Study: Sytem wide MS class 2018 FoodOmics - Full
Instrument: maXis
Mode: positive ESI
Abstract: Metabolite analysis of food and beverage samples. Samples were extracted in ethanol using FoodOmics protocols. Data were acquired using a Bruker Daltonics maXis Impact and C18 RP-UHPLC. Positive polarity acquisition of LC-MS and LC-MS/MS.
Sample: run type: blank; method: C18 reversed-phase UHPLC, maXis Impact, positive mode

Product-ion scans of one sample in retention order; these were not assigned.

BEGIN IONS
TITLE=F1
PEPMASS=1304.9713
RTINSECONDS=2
701.9614 999
703.9625 505
1304.9778 143
702.9691 107
704.9595 43
713.9563 38
711.9536 37
END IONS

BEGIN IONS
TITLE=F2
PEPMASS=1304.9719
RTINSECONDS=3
701.9611 999
703.9575 439
1304.9629 134
702.9748 109
711.9587 88
END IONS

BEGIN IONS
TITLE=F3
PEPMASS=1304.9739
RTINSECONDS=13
701.9599 999
703.9608 439
1304.9711 151
702.9651 132
711.9567 73
704.9570 66
713.9531 45
681.9586 33
END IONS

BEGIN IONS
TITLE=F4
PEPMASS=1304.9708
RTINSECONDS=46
701.9625 999
703.9578 467
1304.9690 191
702.9586 133
711.9670 101
704.9691 81
681.9719 53
END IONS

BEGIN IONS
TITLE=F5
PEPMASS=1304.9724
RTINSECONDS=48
701.9631 999
703.9625 370
1304.9669 156
702.9664 138
711.9562 93
704.9554 89
622.0215 59
712.9640 53
END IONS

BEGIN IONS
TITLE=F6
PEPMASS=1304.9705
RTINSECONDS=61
701.9575 999
703.9600 499
1304.9719 165
704.9596 126
711.9620 102
702.9646 100
622.0319 53
END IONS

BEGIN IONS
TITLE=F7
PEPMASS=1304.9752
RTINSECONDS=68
701.9622 999
703.9598 368
1304.9727 170
702.9662 139
704.9695 90
711.9556 72
713.9481 67
681.9496 48
END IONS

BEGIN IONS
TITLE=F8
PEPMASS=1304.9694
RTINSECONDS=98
701.9603 999
703.9585 529
702.9639 132
1304.9653 125
704.9547 62
END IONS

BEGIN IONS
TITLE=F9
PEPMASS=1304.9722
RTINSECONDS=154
701.9605 999
703.9590 490
702.9628 147
1304.9783 105
711.9480 76
681.9568 57
713.9564 53
END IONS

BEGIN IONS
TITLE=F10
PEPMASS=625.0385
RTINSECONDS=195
622.0292 999
623.0326 186
540.0061 108
558.0168 43
477.9898 42
475.9938 25
393.9708 22
END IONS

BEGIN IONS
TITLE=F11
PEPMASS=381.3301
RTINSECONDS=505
381.3292 999
129.0499 244
363.3221 227
145.0437 223
111.0384 91
364.3238 49
127.0339 49
365.3062 48
END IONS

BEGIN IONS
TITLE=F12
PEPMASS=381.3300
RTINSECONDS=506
381.3289 999
129.0493 192
145.0419 182
363.3159 138
365.2984 94
130.0528 48
111.0377 47
113.0174 40
131.0303 35
347.2900 34
END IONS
